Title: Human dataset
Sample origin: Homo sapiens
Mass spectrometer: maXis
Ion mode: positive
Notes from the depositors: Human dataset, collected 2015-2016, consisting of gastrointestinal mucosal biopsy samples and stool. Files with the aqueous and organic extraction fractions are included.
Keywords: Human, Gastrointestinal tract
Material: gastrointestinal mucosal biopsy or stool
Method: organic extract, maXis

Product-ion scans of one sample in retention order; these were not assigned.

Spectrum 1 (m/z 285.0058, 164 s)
MAJOR, >50% | 108.0383 156.0024
MODERATE, 10-50% | 92.0439 130.0087
MINOR, <10% | 109.0404 132.0058 157.0050

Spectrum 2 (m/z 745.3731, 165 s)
MAJOR, >50% | 745.3730
MODERATE, 10-50% | 285.0046
MINOR, <10% | 133.0577 157.0063 229.1412 287.0028 319.0307 340.9579 376.9805 385.1514 414.9843 619.0563 637.0684 639.0609

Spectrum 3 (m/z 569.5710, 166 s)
MAJOR, >50% | 156.0024 285.0042
MODERATE, 10-50% | 287.0007
MINOR, <10% | 108.0376 157.0044 286.0060

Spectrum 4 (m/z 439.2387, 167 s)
MAJOR, >50% | 116.0637 129.0963 133.0808 136.0683 144.0724 177.1046 184.0674 185.1565 279.1095
MODERATE, 10-50% | 124.0855 185.0830 187.1009 229.1490 325.6722

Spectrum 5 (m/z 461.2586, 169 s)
MAJOR, >50% | 110.0687 133.0851 144.0700 177.1105
MODERATE, 10-50% | 130.0814 136.0742 147.1093 155.0939 159.0625 166.0872 187.1413 188.1362 262.1119 331.1719

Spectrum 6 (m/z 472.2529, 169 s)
MAJOR, >50% | 133.0818 472.2498
MODERATE, 10-50% | 102.0644 115.0746 124.0783 129.1016 131.0687 177.1089 178.1152 181.0586 221.1302 226.1127 253.1374 332.0941

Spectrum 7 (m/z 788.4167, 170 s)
MAJOR, >50% | 272.1563 517.2687
MODERATE, 10-50% | 155.0780 169.1277 197.1236 242.1466 259.1730 276.1290 370.2014 419.2215 472.2538 490.2805 518.2706 788.4204

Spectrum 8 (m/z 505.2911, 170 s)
MAJOR, >50% | 133.0848 144.0727 177.1098
MODERATE, 10-50% | 120.0823 129.1019 131.0690 178.1124 181.0826 215.1369 221.1364 244.1239 259.1137 368.1543 435.2174

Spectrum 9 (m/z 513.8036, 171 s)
MAJOR, >50% | 133.0838
MODERATE, 10-50% | 102.0666 124.0795 129.1026 144.0741 155.0987 177.1113 184.0737 188.0986 194.9981 229.0914 263.1367 345.1444 347.1204

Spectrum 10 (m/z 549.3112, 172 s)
MAJOR, >50% | 133.0841 144.0759 177.1096
MODERATE, 10-50% | 89.0570 110.0720 120.0763 122.0608 124.0773 145.0535 166.0868 178.1153 199.1162 221.1367 331.1613

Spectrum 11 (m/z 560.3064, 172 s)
MAJOR, >50% | 133.0837 560.3015
MODERATE, 10-50% | 102.0659 124.0789 144.0760 155.0960 177.1084
MINOR, <10% | 111.0719 129.1013 134.0865 146.0915 166.0867 221.1346 557.2984

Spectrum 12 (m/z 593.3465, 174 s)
MAJOR, >50% | 133.0854 144.0761 177.1145
MODERATE, 10-50% | 120.0812 124.0801 166.0892 178.1159 179.0528 183.0288 188.1037 221.1405 283.1190 331.1749 437.2239

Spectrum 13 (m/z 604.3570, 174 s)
MAJOR, >50% | 133.0855
MODERATE, 10-50% | 102.0666 115.0754 124.0812 144.0795 155.1002 177.1126
MINOR, <10% | 120.0823 146.0941 166.0904 187.0840 199.1219 601.3247 601.8288

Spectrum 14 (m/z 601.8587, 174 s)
MAJOR, >50% | 133.0870
MODERATE, 10-50% | 102.0673 110.0717 124.0797 144.0766 155.0980 166.0898 177.1116 221.1395
MINOR, <10% | 120.0807 145.0772 159.0993 164.1012 215.1390

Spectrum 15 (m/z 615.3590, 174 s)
MAJOR, >50% | 133.0857 144.0748 177.1119
MODERATE, 10-50% | 102.0681 117.0901 134.0908 146.0929 147.1139 166.0919 187.1104 188.1039 221.1380 391.1940 479.2485

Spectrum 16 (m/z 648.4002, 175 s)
MAJOR, >50% | 133.0881 177.1156
MODERATE, 10-50% | 102.0701 117.0929 124.0835 144.0778 155.1034 166.0958 178.1177 188.1075 481.2704 645.3686 645.8654 646.3693

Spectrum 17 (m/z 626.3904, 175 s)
MAJOR, >50% | 623.0449
MODERATE, 10-50% | 102.0688 133.0880 177.1156 541.0170 624.0464
MINOR, <10% | 111.0745 117.0922 124.0859 393.9781 415.9822 476.0018 478.9959 622.0422

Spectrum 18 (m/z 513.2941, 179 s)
MAJOR, >50% | 133.0856 177.1116
MODERATE, 10-50% | 102.0661 120.0805 124.0806 144.0763 166.0887 188.1060 197.0940 306.1563 307.1527 438.2285 464.2491 511.6110

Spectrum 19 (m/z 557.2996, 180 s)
MAJOR, >50% | 133.0812 177.1060
MODERATE, 10-50% | 102.0629 124.0760 144.0716 146.0884 166.0832 178.1088 188.0958 199.0859 221.1304 525.2664 555.2839 555.6154

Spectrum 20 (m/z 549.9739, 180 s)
MAJOR, >50% | 133.0809
MODERATE, 10-50% | 102.0634 124.0761 144.0714 146.0893 155.0923 177.1054 221.1300
MINOR, <10% | 131.0634 134.0840 166.0807 175.0914 178.1115 210.1087

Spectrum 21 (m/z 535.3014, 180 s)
MAJOR, >50% | 102.0643 124.0751 133.0803 177.1052
MODERATE, 10-50% | 110.0639 111.0681 120.0791 138.0277 144.0730 166.0851 184.0677 207.0292 237.1377 249.0344

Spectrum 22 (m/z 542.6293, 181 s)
MAJOR, >50% | 124.0766 133.0806 144.0698 177.1058
MODERATE, 10-50% | 102.0625 117.0877 131.0432 146.0897 161.0552 166.0809 261.1001 265.1536 346.1461 525.2719

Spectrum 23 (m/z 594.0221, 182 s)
MAJOR, >50% | 133.0862
MODERATE, 10-50% | 102.0673 124.0801 134.0878 144.0778 146.0934 155.0991 177.1125
MINOR, <10% | 125.0817 166.0896 168.1048 174.0721 175.0919 221.1398

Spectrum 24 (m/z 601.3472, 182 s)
MAJOR, >50% | 133.0862 177.1125
MODERATE, 10-50% | 102.0670 124.0809 131.0690 144.0777 146.0935 166.0899 188.1031 210.1153 221.1387 232.1281 393.2062 599.6691

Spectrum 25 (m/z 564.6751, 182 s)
MAJOR, >50% | 102.0677 133.0866
MODERATE, 10-50% | 117.0898 155.0968 168.1054 177.1130 189.0320 213.0838 221.1385 229.1258 251.0820 273.1468 287.1292 298.1426

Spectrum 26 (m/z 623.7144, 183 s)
MAJOR, >50% | 622.0349
MODERATE, 10-50% | 540.0110
MINOR, <10% | 133.0865 477.9922 558.0201

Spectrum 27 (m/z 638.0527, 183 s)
MAJOR, >50% | 133.0865 177.1125
MODERATE, 10-50% | 102.0678 124.0812 144.0781 146.0944 155.0994 166.0899
MINOR, <10% | 113.0604 168.1091 178.1162 188.1064 221.1412 437.2368

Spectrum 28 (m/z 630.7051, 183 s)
MAJOR, >50% | 133.0868 177.1132
MODERATE, 10-50% | 102.0678 124.0821 144.0790 146.0956 155.0998 166.0925 178.1172 188.1043 221.1409 232.1272 437.2361 481.2654

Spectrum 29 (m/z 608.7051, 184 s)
MAJOR, >50% | 133.0874
MODERATE, 10-50% | 102.0672 124.0809 134.0891 137.0935 144.0813 146.0946 177.1133 184.0744 188.1013 221.1393 265.1583 277.1042 313.1133

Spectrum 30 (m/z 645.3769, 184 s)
MAJOR, >50% | 133.0859 144.0778 166.0914 177.1136
MODERATE, 10-50% | 102.0697 124.0815 134.0882 146.0945 178.1158 188.1044 210.1142 221.1383 393.2059 437.2332

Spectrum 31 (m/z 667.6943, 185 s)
MAJOR, >50% | 133.0776 177.1005
MODERATE, 10-50% | 102.0614 111.0667 124.0725 144.0674 146.0848 155.0898 166.0805
MINOR, <10% | 131.0612 188.0906 221.1222 393.1775 621.9837

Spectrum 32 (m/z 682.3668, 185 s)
MAJOR, >50% | 133.0772 177.1004
MODERATE, 10-50% | 102.0605 124.0727 144.0671 146.0845 155.0906 166.0788 175.0844 221.1240
MINOR, <10% | 131.0629 134.0806 147.0859 159.0884

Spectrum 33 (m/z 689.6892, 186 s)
MAJOR, >50% | 133.0766 177.1012
MODERATE, 10-50% | 102.0606 124.0727 144.0683 145.0663 146.0833 155.0864 166.0782 178.1034 188.0909 221.1232 232.1152 689.6808

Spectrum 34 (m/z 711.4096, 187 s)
MAJOR, >50% | 102.0630 133.0818 177.1070
MODERATE, 10-50% | 113.0576 124.0769 129.0983 137.0588 144.0740 146.0910 155.0961 166.0833 175.0932 221.1341 456.0431

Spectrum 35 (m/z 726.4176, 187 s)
MAJOR, >50% | 133.0823 177.1059
MODERATE, 10-50% | 102.0643 113.0546 124.0779 131.0666 144.0733 146.0890 155.0920 166.0851 210.1080 327.1902
MINOR, <10% | 135.0851 178.1125

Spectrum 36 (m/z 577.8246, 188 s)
MAJOR, >50% | 102.0637 133.0805 177.1053
MODERATE, 10-50% | 124.0756 144.0714 146.0878 155.0932 221.1293
MINOR, <10% | 117.0852 166.0840 174.0663 175.0884 188.0956 190.1123

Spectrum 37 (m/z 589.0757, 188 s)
MAJOR, >50% | 133.0810 177.1048
MODERATE, 10-50% | 102.0637 124.0762 144.0717 146.0880 155.0929 166.0828
MINOR, <10% | 117.0853 134.0851 178.1106 188.0949 221.1294 277.0863

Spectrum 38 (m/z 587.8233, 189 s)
MAJOR, >50% | 102.0637 133.0807 177.1047
MODERATE, 10-50% | 124.0754 144.0712 146.0871 155.0933 166.0834 178.1077 221.1288
MINOR, <10% | 117.0863 134.0845 168.0990 199.0856

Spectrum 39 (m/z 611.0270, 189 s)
MAJOR, >50% | 102.0522 133.0656 177.0850
MODERATE, 10-50% | 124.0620 144.0552 146.0715 155.0754 188.0749
MINOR, <10% | 89.0460 134.0684 166.0635 168.0813 221.1051 232.0968

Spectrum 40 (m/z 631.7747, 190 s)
MAJOR, >50% | 102.0520 133.0660 177.0853
MODERATE, 10-50% | 124.0617 144.0547 146.0713 155.0754 166.0645 188.0739 221.1046
MINOR, <10% | 134.0693 168.0816 175.0681 265.1248

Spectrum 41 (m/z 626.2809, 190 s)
MAJOR, >50% | 133.0658 177.0851
MODERATE, 10-50% | 102.0526 124.0616 144.0546 146.0718 155.0765 166.0650 188.0739 221.1041 622.9387 623.9389
MINOR, <10% | 175.0701 196.0534

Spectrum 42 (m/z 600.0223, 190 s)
MAJOR, >50% | 102.0517 133.0657
MODERATE, 10-50% | 124.0627 144.0557 146.0716 155.0748 168.0810 177.0856 184.0460 188.0713 221.1040 233.0347 262.0841
MINOR, <10% | 190.0890

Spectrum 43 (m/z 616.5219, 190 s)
MAJOR, >50% | 133.0663 177.0854
MODERATE, 10-50% | 102.0514 124.0616 144.0543 146.0722 155.0745 166.0659 168.0816 174.0450 188.0769 221.1045 233.0313 393.1476

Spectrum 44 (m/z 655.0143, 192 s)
MAJOR, >50% | 124.0557 133.0590
MODERATE, 10-50% | 102.0471 131.0432 144.0481 146.0642 155.0685 175.0615 177.0769
MINOR, <10% | 115.0524 117.0666 166.0556 168.0707 221.0953

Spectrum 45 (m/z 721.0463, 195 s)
MAJOR, >50% | 133.0601 177.0778
MODERATE, 10-50% | 102.0476 124.0565 146.0655 155.0689 168.0735
MINOR, <10% | 131.0450 134.0626 144.0481 178.0795 188.0666 199.0851 221.0954

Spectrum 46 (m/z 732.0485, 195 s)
MAJOR, >50% | 133.0600
MODERATE, 10-50% | 102.0476 124.0564 146.0651 155.0688 177.0774 221.0953
MINOR, <10% | 117.0685 131.0442 144.0496 166.0571 168.0751 175.0612 199.0855

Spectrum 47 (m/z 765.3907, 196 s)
MAJOR, >50% | 133.1170 177.1534
MODERATE, 10-50% | 102.0910 124.1097 146.1275 155.1352 168.1462 221.1888
MINOR, <10% | 117.1178 131.1000 134.1202 144.1097 175.1368 199.1697

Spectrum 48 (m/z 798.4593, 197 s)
MAJOR, >50% | 133.1238
MODERATE, 10-50% | 102.0964 124.1158 146.1353 155.1435 177.1625 221.2015
MINOR, <10% | 117.1244 131.1061 134.1270 168.1539 175.1454 190.1730 199.1815

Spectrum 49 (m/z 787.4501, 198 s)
MAJOR, >50% | 133.1236 177.1627
MODERATE, 10-50% | 102.0965 117.1241 124.1155 146.1349 155.1428 168.1561 221.2000
MINOR, <10% | 131.1061 144.1169 175.1436 178.1656 190.1739

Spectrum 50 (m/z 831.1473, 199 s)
MAJOR, >50% | 133.0692 177.0899
MODERATE, 10-50% | 102.0547 124.0647 146.0751 155.0789 199.0992 221.1106
MINOR, <10% | 117.0757 131.0533 134.0721 144.0585 168.0853 175.0726

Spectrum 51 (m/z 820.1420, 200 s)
MAJOR, >50% | 133.0685 177.0898
MODERATE, 10-50% | 102.0542 124.0645 146.0743 155.0791 168.0845
MINOR, <10% | 113.0455 117.0767 144.0567 166.0691 175.0732 199.1003 221.1101

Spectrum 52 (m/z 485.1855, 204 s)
MAJOR, >50% | 102.0437 133.0560 177.0726
MODERATE, 10-50% | 124.0506 134.0591 138.0004 146.0595 152.0239 174.0344 196.0410 218.0508 233.0161 262.0619 277.0329

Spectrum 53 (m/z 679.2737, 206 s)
MAJOR, >50% | 102.0468 133.0591 177.0767
MODERATE, 10-50% | 124.0557 144.0482 146.0644 155.0676 166.0563 188.0653 221.0936
MINOR, <10% | 117.0669 134.0621 168.0730 175.0594

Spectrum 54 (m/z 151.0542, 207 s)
MAJOR, >50% | 91.0419 105.0556
MODERATE, 10-50% | 92.0468 103.0396 106.0572 107.0713 133.0489
MINOR, <10% | 102.0330 104.0421 108.0727 134.0534

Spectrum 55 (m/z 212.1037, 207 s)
MAJOR, >50% | 133.0467
MODERATE, 10-50% | 105.0555 145.0124 161.9765 188.9953 197.9922 207.0047
MINOR, <10% | 99.0475 103.0403 119.0704 146.0154 160.9669 179.9829 208.0092

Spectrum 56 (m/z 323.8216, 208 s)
MAJOR, >50% | 133.0467
MODERATE, 10-50% | 105.0552 114.9396 145.0202 149.0565 167.9842 168.8948 176.1187 182.9812 188.9967 192.0385 210.0070 305.1483 315.1083

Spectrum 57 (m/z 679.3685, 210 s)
MAJOR, >50% | 133.0775 177.1000
MODERATE, 10-50% | 102.0608 124.0708 144.0670 146.0842 166.0813 168.0970 174.0629 188.0923 210.1009 221.1243 232.1131 331.1501

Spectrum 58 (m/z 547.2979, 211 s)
MAJOR, >50% | 102.0601 124.0721 133.0775 146.0860 177.1017
MODERATE, 10-50% | 125.0136 131.0490 134.0764 147.0281 152.0489 233.0563 280.0813 437.2093 513.2599

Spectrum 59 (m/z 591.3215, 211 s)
MAJOR, >50% | 102.0605 133.0776 144.0681 177.1006
MODERATE, 10-50% | 124.0747 146.0816 155.0888 166.0780 168.0968 174.0598 184.0565 188.0920 196.0744 221.1248

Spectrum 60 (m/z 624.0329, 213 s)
MAJOR, >50% | 622.0291
MODERATE, 10-50% | 540.0051
MINOR, <10% | 477.9894 558.0148
